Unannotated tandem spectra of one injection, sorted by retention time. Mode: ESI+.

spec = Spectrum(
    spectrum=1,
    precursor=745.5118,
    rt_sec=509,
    x=[133.083,184.073,185.076,309.279,310.283,311.284,337.104,365.139,742.492,742.562,743.432,743.499,745.513],
    rel=[7,28,7,16,35,17,7,10,10,9,10,14,1000]
)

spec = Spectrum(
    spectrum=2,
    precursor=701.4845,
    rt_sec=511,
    x=[184.074,309.283,310.285,311.286,337.056,365.140,439.381,440.386,625.361,699.404,699.457,701.484],
    rel=[52,10,26,13,10,14,10,7,10,7,11,1000]
)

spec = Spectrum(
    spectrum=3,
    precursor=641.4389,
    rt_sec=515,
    x=[99.080,117.091,157.125,175.132,186.124,297.281,305.155,325.202,337.112,389.254,447.301,505.333,621.422,638.419,638.938,639.340,639.403,641.439],
    rel=[11,44,10,27,12,23,12,36,27,29,14,18,9,15,12,11,11,1000]
)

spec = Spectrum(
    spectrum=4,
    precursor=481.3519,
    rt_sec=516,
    x=[478.345,479.338,481.353],
    rel=[82,48,1000]
)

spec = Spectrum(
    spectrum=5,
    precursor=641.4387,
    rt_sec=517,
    x=[117.093,157.104,175.133,186.124,233.176,291.218,297.281,325.199,331.211,337.103,389.250,447.293,505.341,563.376,621.424,638.407,639.439,641.440],
    rel=[29,11,26,10,10,8,12,31,12,23,24,25,17,10,16,9,9,1000]
)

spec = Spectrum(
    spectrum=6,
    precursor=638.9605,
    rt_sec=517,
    x=[115.075,117.091,133.085,157.104,157.124,175.133,233.174,297.280,325.200,331.210,337.107,371.243,389.254,447.293,505.338,563.378,564.376,621.419],
    rel=[379,1000,343,363,347,976,534,355,750,442,730,466,897,714,567,675,306,460]
)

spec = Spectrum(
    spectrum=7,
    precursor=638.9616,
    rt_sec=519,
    x=[115.075,117.091,157.105,157.121,175.135,233.173,291.217,313.199,325.199,326.202,331.213,337.105,371.243,389.253,447.297,563.375,621.412,637.410],
    rel=[421,1000,606,694,749,517,315,330,715,383,464,728,270,923,838,458,598,364]
)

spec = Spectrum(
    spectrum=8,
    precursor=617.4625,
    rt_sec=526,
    x=[89.060,117.093,317.171,331.954,351.967,352.942,353.962,393.972,413.971,415.976,455.988,457.992,475.995,477.991,540.007,558.018,615.440,617.463],
    rel=[19,21,36,17,18,19,28,57,17,39,42,16,82,69,283,84,49,1000]
)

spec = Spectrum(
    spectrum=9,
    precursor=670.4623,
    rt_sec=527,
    x=[117.092,175.135,233.176,291.217,313.201,325.201,365.135,389.254,447.294,505.340,563.380,621.417,667.387,667.516,667.944,668.456,668.515,670.461],
    rel=[33,23,29,11,15,13,13,18,19,19,12,10,16,59,10,13,33,1000]
)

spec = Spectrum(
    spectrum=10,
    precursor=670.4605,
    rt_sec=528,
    x=[117.093,157.103,175.134,186.126,233.177,313.203,365.130,389.255,390.260,447.297,505.340,563.380,621.426,622.423,667.434,667.517,668.521,670.462],
    rel=[29,8,17,13,18,10,8,17,8,29,19,14,9,8,11,35,7,1000]
)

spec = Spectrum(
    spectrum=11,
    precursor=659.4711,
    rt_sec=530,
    x=[117.092,157.107,157.123,175.133,186.125,233.176,255.157,331.211,371.243,389.253,390.256,447.297,448.302,505.340,506.339,563.381,621.424,657.488],
    rel=[1000,281,267,970,276,381,182,369,218,874,224,922,195,624,197,638,563,311]
)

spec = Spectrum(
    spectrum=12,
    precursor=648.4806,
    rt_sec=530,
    x=[87.046,99.080,108.087,115.076,117.092,157.123,175.134,233.176,278.991,337.107,338.109,645.502],
    rel=[75,47,89,42,108,66,75,43,37,1000,112,42]
)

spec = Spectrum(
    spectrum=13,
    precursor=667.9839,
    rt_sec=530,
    x=[99.081,117.091,157.104,157.125,175.134,186.124,233.178,313.194,331.212,371.246,389.254,447.296,448.299,505.337,563.383,564.387,621.421,665.507],
    rel=[316,1000,595,274,617,314,510,269,299,274,676,882,305,536,618,237,357,256]
)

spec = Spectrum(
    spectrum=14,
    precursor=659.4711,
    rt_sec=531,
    x=[99.082,115.076,117.092,157.105,175.134,233.178,255.158,313.199,331.209,389.253,390.256,447.296,448.297,505.339,563.379,621.422,622.424,657.492],
    rel=[280,366,1000,214,693,381,199,333,317,777,227,879,184,570,550,455,201,259]
)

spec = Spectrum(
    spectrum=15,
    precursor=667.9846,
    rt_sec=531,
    x=[115.076,117.091,157.103,175.135,186.124,233.176,278.993,313.205,331.210,389.257,390.266,447.295,448.295,505.339,506.339,563.382,621.428,665.494],
    rel=[464,995,387,921,239,298,232,320,264,927,203,1000,207,632,299,570,485,430]
)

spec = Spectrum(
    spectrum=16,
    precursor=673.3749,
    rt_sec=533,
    x=[407.205,669.953,670.462,670.962,671.464,673.376],
    rel=[75,262,1000,739,325,133]
)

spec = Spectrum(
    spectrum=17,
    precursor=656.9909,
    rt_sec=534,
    x=[97.066,115.076,117.092,156.097,157.123,175.133,233.173,305.156,311.184,331.212,337.108,387.236,389.254,445.278,447.294,503.321,505.338,563.378],
    rel=[175,1000,349,131,127,191,184,133,183,124,115,206,178,184,198,142,197,150]
)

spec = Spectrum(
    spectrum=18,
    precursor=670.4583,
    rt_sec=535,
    x=[115.076,143.107,175.133,197.007,215.019,305.073,325.199,389.251,445.278,447.288,459.323,460.337,505.337,621.414,667.077,667.454,667.511,670.459],
    rel=[92,39,25,38,39,27,29,33,31,40,44,28,33,27,28,53,39,1000]
)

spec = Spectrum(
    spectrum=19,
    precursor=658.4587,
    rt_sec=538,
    x=[115.075,117.091,133.084,175.134,233.173,305.160,311.182,312.300,369.226,445.275,503.321,561.369,632.429,632.936,655.433,655.937,656.437,656.947],
    rel=[315,85,59,68,56,143,55,98,70,71,62,57,59,74,1000,907,320,96]
)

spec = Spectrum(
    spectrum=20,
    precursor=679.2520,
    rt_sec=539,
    x=[87.045,99.080,108.084,115.075,117.090,175.132,337.104,338.108,365.135,366.140,367.140,677.467],
    rel=[44,36,52,31,114,61,464,120,1000,289,34,40]
)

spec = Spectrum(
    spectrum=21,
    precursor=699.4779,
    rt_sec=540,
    x=[117.091,157.102,157.120,175.133,186.126,233.175,311.294,313.202,331.206,389.253,447.293,505.334,563.375,621.419,679.460,696.448,697.489,699.478],
    rel=[28,11,13,27,15,16,18,15,11,22,29,22,26,25,14,11,9,1000]
)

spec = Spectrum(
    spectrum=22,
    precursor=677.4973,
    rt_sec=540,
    x=[87.045,99.081,108.086,115.075,117.092,137.107,157.122,166.125,175.132,233.173,337.104,338.109,365.136,366.138,674.493,675.449],
    rel=[65,64,136,77,209,39,97,46,154,75,470,71,1000,156,39,56]
)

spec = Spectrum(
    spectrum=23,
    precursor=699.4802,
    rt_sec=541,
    x=[117.091,157.104,175.132,186.123,233.175,313.198,331.209,389.251,447.293,448.296,505.335,506.341,563.375,621.415,622.424,679.463,697.476,699.479],
    rel=[29,22,34,13,19,17,11,28,36,11,33,10,22,21,9,21,13,1000]
)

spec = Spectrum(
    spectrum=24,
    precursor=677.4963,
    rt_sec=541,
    x=[87.044,99.080,108.086,115.075,117.092,137.106,157.122,166.129,175.132,233.176,291.218,337.105,338.106,365.135,366.138,367.274,674.471,675.457],
    rel=[113,78,196,82,236,93,160,46,185,94,34,528,89,1000,168,32,36,43]
)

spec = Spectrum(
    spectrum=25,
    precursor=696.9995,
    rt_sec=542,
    x=[99.080,115.076,117.091,157.104,157.123,175.133,186.124,215.144,233.172,313.197,389.249,447.293,505.334,506.339,563.377,621.420,679.460,695.471],
    rel=[213,251,874,479,313,1000,552,270,314,283,726,734,566,233,551,457,345,247]
)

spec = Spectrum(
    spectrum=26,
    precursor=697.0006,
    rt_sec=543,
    x=[115.075,117.090,157.105,175.133,186.123,233.174,313.202,331.210,389.248,447.294,505.335,506.341,563.376,564.376,621.418,679.460,693.455,694.459],
    rel=[532,861,534,719,382,507,242,333,854,1000,801,329,781,226,551,427,373,305]
)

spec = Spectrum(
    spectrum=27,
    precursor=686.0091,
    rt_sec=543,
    x=[99.080,115.075,117.091,157.103,157.123,175.132,186.124,233.174,313.197,331.208,389.250,447.293,505.334,561.364,563.379,621.419,622.421,679.459],
    rel=[240,482,1000,239,219,868,187,348,281,319,709,708,782,237,562,512,211,421]
)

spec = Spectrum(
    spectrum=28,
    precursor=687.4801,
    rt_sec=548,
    x=[99.081,115.075,117.091,157.124,173.117,175.132,185.114,311.184,387.234,445.270,447.293,503.321,505.333,561.360,619.407,684.455,684.956,685.462],
    rel=[148,1000,245,162,160,120,108,149,212,156,138,140,164,165,109,468,487,344]
)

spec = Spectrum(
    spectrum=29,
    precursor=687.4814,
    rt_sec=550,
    x=[115.075,117.091,173.117,185.120,311.182,387.235,445.283,447.287,485.311,503.316,561.355,619.397,621.425,661.452,684.456,684.955,685.456,685.953],
    rel=[225,60,59,32,56,67,63,34,32,77,48,64,40,38,1000,791,445,91]
)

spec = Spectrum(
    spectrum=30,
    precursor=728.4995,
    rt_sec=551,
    x=[117.091,157.103,175.132,186.123,215.147,233.175,331.210,389.255,447.292,505.333,506.335,563.377,621.416,679.456,724.967,725.474,725.979,728.500],
    rel=[38,18,37,22,13,24,13,24,41,24,16,31,22,18,62,49,16,1000]
)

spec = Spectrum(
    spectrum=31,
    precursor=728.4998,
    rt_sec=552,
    x=[99.080,117.091,157.104,175.133,186.124,233.173,313.198,389.254,447.291,505.336,506.336,563.377,564.375,621.417,679.458,724.971,725.473,728.501],
    rel=[11,45,17,29,26,13,12,30,41,37,11,27,12,25,15,38,33,1000]
)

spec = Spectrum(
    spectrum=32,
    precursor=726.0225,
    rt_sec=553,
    x=[99.080,117.091,157.103,157.120,175.132,186.124,233.174,313.200,331.209,389.249,447.294,505.334,563.375,621.421,679.463,723.392,724.400,724.468],
    rel=[166,769,344,247,809,411,458,356,227,611,725,701,438,429,342,333,311,1000]
)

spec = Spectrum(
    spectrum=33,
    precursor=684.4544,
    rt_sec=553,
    x=[87.043,115.075,157.120,295.006,337.103,338.113,365.132,366.133,367.142,475.295,563.375,661.450,661.960,680.450,680.945,681.448,681.950,684.454],
    rel=[51,31,29,40,53,32,38,64,35,25,47,42,35,34,201,146,38,1000]
)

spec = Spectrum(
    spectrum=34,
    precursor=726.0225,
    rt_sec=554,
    x=[115.075,117.090,157.104,175.133,186.123,233.175,291.218,313.200,331.207,389.249,447.293,505.333,563.377,621.417,679.458,723.396,724.399,724.471],
    rel=[349,1000,377,886,676,506,315,349,365,839,893,772,794,729,645,518,295,836]
)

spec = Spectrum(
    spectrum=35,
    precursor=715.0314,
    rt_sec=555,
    x=[99.081,115.075,117.091,157.104,157.121,175.133,186.124,233.174,313.199,331.208,371.239,389.251,447.292,505.334,506.337,563.378,621.419,679.463],
    rel=[182,330,1000,236,344,759,270,370,234,269,198,735,739,658,207,522,473,383]
)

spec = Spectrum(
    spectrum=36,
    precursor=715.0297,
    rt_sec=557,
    x=[81.032,99.081,115.075,117.091,157.122,175.133,233.174,313.199,331.210,371.240,387.236,389.251,445.280,447.291,505.332,563.377,621.416,679.459],
    rel=[213,302,771,1000,260,695,378,297,304,205,334,662,261,964,805,649,427,458]
)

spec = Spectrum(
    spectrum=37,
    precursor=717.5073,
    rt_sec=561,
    x=[115.076,156.096,157.122,175.132,329.193,337.106,387.234,389.253,445.274,447.293,503.314,505.334,561.354,713.481,713.978,714.480,714.981,715.487],
    rel=[275,50,56,69,50,47,104,46,70,49,48,55,57,66,1000,752,216,101]
)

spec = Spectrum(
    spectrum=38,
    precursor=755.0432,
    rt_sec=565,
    x=[99.082,117.091,157.103,157.121,175.132,184.074,186.122,215.147,233.174,389.251,447.294,505.334,506.338,563.379,621.419,622.425,679.459,737.507],
    rel=[251,1000,399,383,756,338,525,252,535,597,867,772,253,771,661,285,637,439]
)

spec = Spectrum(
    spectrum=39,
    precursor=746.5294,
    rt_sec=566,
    x=[115.076,117.091,157.104,157.120,175.133,186.124,233.175,313.199,331.210,389.251,447.293,448.295,505.334,563.376,621.419,679.459,680.463,737.505],
    rel=[301,1000,332,322,759,230,433,335,278,815,733,212,645,565,525,452,231,291]
)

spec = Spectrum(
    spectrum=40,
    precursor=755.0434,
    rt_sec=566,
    x=[115.075,117.091,157.103,157.122,175.133,186.123,233.175,313.197,331.211,389.249,447.293,448.296,505.334,506.339,563.375,621.418,679.461,737.503],
    rel=[363,1000,417,278,761,599,569,304,312,918,887,250,798,311,703,614,514,422]
)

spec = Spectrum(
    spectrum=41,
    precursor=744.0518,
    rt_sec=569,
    x=[115.076,117.090,157.103,157.122,175.133,233.174,313.199,331.207,387.235,389.250,445.276,447.293,505.334,563.375,621.418,679.460,737.502,742.499],
    rel=[875,1000,292,454,758,501,282,354,282,834,332,952,659,627,551,434,365,476]
)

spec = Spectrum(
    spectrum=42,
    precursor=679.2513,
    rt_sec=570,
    x=[337.104,338.107,365.135,366.139,677.470],
    rel=[482,101,1000,237,40]
)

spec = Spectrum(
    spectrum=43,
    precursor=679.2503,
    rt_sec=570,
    x=[337.104,338.106,365.136,366.138],
    rel=[427,78,1000,223]
)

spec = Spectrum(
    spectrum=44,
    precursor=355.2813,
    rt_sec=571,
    x=[354.407,355.281,355.414],
    rel=[113,1000,53]
)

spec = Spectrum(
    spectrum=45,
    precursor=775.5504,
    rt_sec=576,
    x=[99.081,115.075,117.091,157.103,157.122,175.132,186.124,233.174,313.196,389.250,447.292,505.334,506.333,563.376,564.378,621.419,679.462,737.504],
    rel=[318,351,1000,356,336,777,361,446,239,674,720,653,225,559,211,522,358,408]
)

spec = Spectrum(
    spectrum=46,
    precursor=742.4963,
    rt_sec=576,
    x=[87.044,115.076,117.089,175.132,184.073,200.122,260.237,313.199,389.248,417.251,603.530,621.418,679.466,719.490,737.502,739.512,739.570,742.496],
    rel=[55,21,20,24,21,21,33,25,22,20,24,36,21,27,25,20,27,1000]
)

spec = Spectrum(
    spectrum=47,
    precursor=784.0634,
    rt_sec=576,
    x=[99.080,115.076,117.091,157.105,157.122,175.132,184.074,186.123,233.175,331.210,389.251,447.293,505.332,563.373,621.416,622.420,679.459,737.499],
    rel=[267,223,1000,419,287,804,494,540,414,283,646,786,704,769,620,252,530,406]
)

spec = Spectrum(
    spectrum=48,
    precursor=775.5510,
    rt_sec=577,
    x=[99.080,115.075,117.091,157.104,157.122,175.133,186.124,233.174,331.209,389.251,447.292,505.335,506.339,563.376,564.381,621.418,679.462,737.501],
    rel=[223,370,1000,278,361,793,356,422,252,793,941,727,226,609,239,569,461,353]
)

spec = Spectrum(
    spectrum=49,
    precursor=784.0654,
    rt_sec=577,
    x=[115.076,117.090,157.104,157.121,175.133,184.072,186.123,215.145,233.175,331.210,389.250,447.292,505.334,563.375,564.379,621.415,679.460,737.502],
    rel=[262,1000,330,287,680,307,469,233,452,260,580,862,737,710,277,603,546,399]
)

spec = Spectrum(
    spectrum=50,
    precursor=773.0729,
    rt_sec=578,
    x=[99.081,108.086,115.076,117.091,157.105,157.122,175.133,186.123,233.173,313.198,331.208,389.251,447.292,505.333,563.376,621.418,679.461,737.503],
    rel=[280,203,443,1000,215,349,938,314,417,323,259,767,974,741,627,591,559,418]
)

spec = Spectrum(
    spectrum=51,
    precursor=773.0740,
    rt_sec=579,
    x=[99.080,115.075,117.091,157.103,157.122,175.133,186.123,233.175,313.198,389.251,447.293,505.333,563.376,564.379,621.419,622.421,679.461,737.504],
    rel=[244,542,1000,345,391,811,301,483,252,812,838,761,634,263,563,254,526,413]
)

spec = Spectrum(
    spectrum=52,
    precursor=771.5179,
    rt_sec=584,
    x=[87.045,99.081,115.076,117.091,157.122,175.133,200.121,387.237,389.251,417.247,445.274,447.297,505.336,563.375,621.417,679.468,737.503,771.519],
    rel=[45,29,91,75,35,65,45,33,57,37,33,51,65,47,35,64,28,1000]
)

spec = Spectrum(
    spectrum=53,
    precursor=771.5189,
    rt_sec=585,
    x=[87.044,115.075,117.091,157.121,175.133,233.172,337.105,389.252,417.248,447.293,475.294,505.334,563.377,621.421,622.421,679.467,737.507,771.519],
    rel=[55,45,55,33,49,24,26,47,23,60,22,42,42,51,22,50,40,1000]
)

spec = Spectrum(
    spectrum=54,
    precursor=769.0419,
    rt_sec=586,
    x=[87.045,99.080,115.074,117.092,157.121,175.131,203.127,233.175,279.183,337.103,359.202,417.240,475.284,505.344,506.344,533.326,621.427,679.465],
    rel=[418,532,475,1000,456,443,356,371,289,340,323,416,335,289,270,297,272,456]
)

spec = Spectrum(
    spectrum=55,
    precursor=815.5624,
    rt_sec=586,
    x=[117.091,157.103,157.121,175.133,186.124,233.174,331.211,389.250,447.292,505.332,563.375,621.420,622.421,679.461,680.463,737.504,795.545,815.563],
    rel=[62,27,27,49,45,34,20,54,50,56,46,37,26,38,21,43,31,1000]
)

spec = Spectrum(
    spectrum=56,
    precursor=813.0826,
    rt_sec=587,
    x=[99.082,117.091,157.104,175.133,186.124,233.175,313.199,331.213,389.251,447.294,505.335,563.375,621.418,679.463,680.459,737.505,795.547,796.551],
    rel=[267,1000,478,719,530,588,290,280,770,833,997,650,746,633,278,532,322,261]
)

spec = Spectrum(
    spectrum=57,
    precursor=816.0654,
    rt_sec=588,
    x=[117.091,157.122,175.132,186.123,389.249,447.292,505.334,506.337,563.378,564.381,621.418,679.461,680.463,737.502,738.507,795.545,814.556,816.066],
    rel=[55,25,34,30,42,59,56,17,54,19,49,41,18,29,18,19,69,1000]
)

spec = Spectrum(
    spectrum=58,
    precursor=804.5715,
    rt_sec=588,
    x=[108.086,115.075,117.091,157.103,157.120,175.133,186.124,233.174,389.249,447.294,505.336,563.374,621.416,622.421,679.462,737.502,795.544,802.891],
    rel=[229,301,1000,410,433,842,476,583,755,833,787,663,611,228,439,465,257,361]
)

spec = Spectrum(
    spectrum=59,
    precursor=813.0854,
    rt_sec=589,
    x=[99.081,117.091,157.104,157.121,175.132,186.124,215.145,233.174,331.208,389.251,447.292,505.334,563.378,564.383,621.418,679.460,737.505,795.549],
    rel=[372,842,399,418,855,578,327,496,319,697,1000,833,914,279,766,660,531,391]
)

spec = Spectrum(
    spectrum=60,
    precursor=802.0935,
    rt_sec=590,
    x=[99.080,115.075,117.091,157.103,157.122,175.132,186.123,233.173,313.201,331.207,389.251,447.293,505.335,563.379,621.419,679.461,737.503,795.546],
    rel=[310,521,1000,276,474,744,309,429,260,255,788,890,723,790,606,558,560,333]
)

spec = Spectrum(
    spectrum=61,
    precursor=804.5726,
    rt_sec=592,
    x=[99.081,115.075,117.091,157.104,157.122,175.133,186.124,233.174,389.250,447.293,505.335,563.375,564.378,621.417,679.461,737.503,795.545,801.041],
    rel=[253,393,1000,309,337,719,234,387,600,701,610,510,217,550,482,436,302,287]
)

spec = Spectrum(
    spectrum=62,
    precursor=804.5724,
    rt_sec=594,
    x=[115.075,117.091,157.104,157.120,175.133,186.123,233.174,389.251,447.293,505.334,563.377,621.421,679.461,737.503,795.543,801.042,801.545,802.888],
    rel=[540,1000,420,381,876,369,560,719,887,796,730,625,684,511,365,675,521,282]
)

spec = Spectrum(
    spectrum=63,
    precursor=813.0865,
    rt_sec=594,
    x=[99.081,115.075,117.090,157.104,157.123,175.132,186.125,233.175,389.249,447.293,505.334,506.336,563.378,621.419,622.421,679.460,737.504,795.546],
    rel=[418,508,966,405,440,841,507,612,976,1000,890,350,847,862,366,763,567,527]
)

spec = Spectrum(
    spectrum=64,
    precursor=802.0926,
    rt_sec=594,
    x=[99.081,115.076,117.091,157.103,157.122,175.133,186.125,233.175,387.234,389.252,447.293,505.334,563.376,621.421,679.462,737.500,795.546,800.539],
    rel=[150,381,584,169,240,364,175,247,145,303,482,392,314,399,346,220,178,1000]
)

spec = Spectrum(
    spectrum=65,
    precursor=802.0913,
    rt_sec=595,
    x=[87.044,99.081,115.075,117.090,157.103,157.123,175.133,233.174,389.249,445.277,447.292,505.335,563.379,621.418,679.461,737.503,795.543,800.539],
    rel=[96,131,203,403,112,151,276,173,276,82,300,267,240,251,177,163,126,1000]
)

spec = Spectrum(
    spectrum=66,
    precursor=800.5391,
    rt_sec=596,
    x=[87.043,99.081,115.075,117.090,157.103,157.122,175.132,233.174,331.204,389.251,447.292,505.334,563.376,621.415,679.458,737.502,795.543,800.539],
    rel=[70,65,147,221,74,146,123,113,64,149,181,142,101,141,134,119,93,1000]
)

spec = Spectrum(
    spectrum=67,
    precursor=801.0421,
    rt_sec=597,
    x=[87.045,115.075,117.091,157.104,157.126,175.134,233.174,389.252,447.294,505.334,563.377,621.417,679.463,680.460,737.498,795.543,799.536,801.040],
    rel=[157,113,206,70,69,86,102,116,152,162,120,141,119,77,98,116,88,1000]
)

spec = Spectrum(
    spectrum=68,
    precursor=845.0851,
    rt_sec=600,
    x=[99.081,117.090,157.102,175.132,186.124,233.175,389.251,447.292,505.337,563.375,564.379,621.420,622.424,679.461,737.506,795.541,843.579,845.086],
    rel=[35,60,31,36,63,28,47,51,69,54,25,46,26,46,40,37,95,1000]
)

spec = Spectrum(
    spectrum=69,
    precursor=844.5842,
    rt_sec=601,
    x=[99.081,117.092,157.104,157.122,175.133,186.124,244.164,331.208,389.250,447.292,505.334,506.341,563.378,621.417,679.460,737.504,795.544,844.585],
    rel=[38,59,29,29,38,29,22,22,55,61,57,22,72,48,67,45,44,1000]
)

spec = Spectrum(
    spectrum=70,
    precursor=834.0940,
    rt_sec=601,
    x=[115.075,117.091,157.104,157.122,175.133,186.124,233.176,313.197,331.210,389.248,445.277,447.292,505.337,563.377,621.418,679.463,737.505,795.546],
    rel=[409,1000,263,470,980,412,613,278,262,677,284,807,736,622,652,587,381,417]
)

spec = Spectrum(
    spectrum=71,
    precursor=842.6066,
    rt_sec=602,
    x=[117.091,157.103,157.122,175.133,186.124,215.145,233.176,331.207,389.250,447.292,505.335,563.378,621.419,622.420,679.462,680.464,737.502,795.544],
    rel=[909,455,456,791,651,321,535,351,661,1000,606,833,762,320,677,325,548,480]
)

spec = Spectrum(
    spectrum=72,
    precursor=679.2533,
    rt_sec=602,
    x=[337.104,338.108,365.135,366.139],
    rel=[526,75,1000,207]
)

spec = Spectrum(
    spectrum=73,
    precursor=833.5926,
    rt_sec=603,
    x=[99.081,115.075,117.091,157.105,157.122,175.132,186.123,233.174,387.237,389.251,447.293,505.335,563.378,621.418,679.461,680.462,737.501,795.549],
    rel=[266,414,1000,280,377,959,399,354,233,552,678,647,583,618,557,233,444,313]
)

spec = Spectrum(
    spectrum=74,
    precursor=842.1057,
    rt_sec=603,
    x=[115.076,117.091,157.104,157.121,175.131,186.125,215.146,233.174,389.252,447.294,505.335,563.377,621.418,622.424,679.461,737.503,738.509,795.547],
    rel=[448,723,429,444,730,702,293,610,727,846,1000,833,694,287,688,636,325,381]
)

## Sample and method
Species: Homo sapiens
Acquired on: maXis
Preparation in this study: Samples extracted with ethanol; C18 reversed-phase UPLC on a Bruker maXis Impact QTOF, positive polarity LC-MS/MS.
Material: oral cavity swab
Method: C18 RP-UPLC maXis Impact positive mode
Clinical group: healthy late preterm infant
Tags: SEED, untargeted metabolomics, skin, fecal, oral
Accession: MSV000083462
